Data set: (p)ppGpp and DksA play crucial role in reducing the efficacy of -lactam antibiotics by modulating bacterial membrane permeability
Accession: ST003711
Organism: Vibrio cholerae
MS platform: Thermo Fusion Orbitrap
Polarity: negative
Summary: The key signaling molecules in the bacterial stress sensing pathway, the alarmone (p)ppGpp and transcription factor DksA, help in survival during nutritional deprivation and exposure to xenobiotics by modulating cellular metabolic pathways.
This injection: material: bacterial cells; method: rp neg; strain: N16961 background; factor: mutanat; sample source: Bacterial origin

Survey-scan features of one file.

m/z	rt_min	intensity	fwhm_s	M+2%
807.1357	6.07	7.8e3	9	-
113.9261	6.07	4.0e3	60	-
528.8434	6.07	3.9e3	27	-
155.0712	6.07	3.8e3	28	-
393.8498	6.07	3.4e3	27	-
174.8286	6.10	4.1e3	12	-
269.2124	6.10	3.9e3	44	-
254.9265	6.10	3.2e3	14	-
196.9447	6.10	2.5e3	28	-
366.1649	6.13	1.9e4	7	-
112.9991	6.13	1.6e4	36	-
525.1285	6.13	6.3e3	11	-
199.8869	6.13	3.9e3	44	-
142.9924	6.13	3.6e3	25	-
189.0768	6.13	3.1e3	14	-
107.9936	6.13	3.1e3	21	-
524.8491	6.13	3.0e3	14	-
182.9000	6.13	2.9e3	25	-
91.0147	6.16	1.1e4	5	-
126.9791	6.16	6.0e3	30	-
207.9761	6.16	3.3e3	30	-
132.8677	6.19	2.7e4	76	-
169.9916	6.19	9.8e3	7	-
136.8629	6.19	8.2e3	16	-
173.1183	6.19	7.0e3	74	-
511.8531	6.19	5.5e3	76	-
269.8452	6.19	5.0e3	48	-
576.8640	6.19	4.2e3	43	-
96.9694	6.22	2.9e4	74	-
258.9161	6.22	2.0e4	371	-
91.0140	6.22	1.7e4	46	-
181.0717	6.22	4.4e3	27	-
324.8810	6.22	4.3e3	58	-
438.8741	6.22	3.4e3	51	-
95.0249	6.22	2.4e3	16	-
598.1610	6.25	3.4e4	7	-
201.0768	6.25	6.0e3	25	-
547.8568	6.25	5.7e3	9	-
297.9008	6.25	3.9e3	44	-
88.0120	6.25	3.9e3	30	-
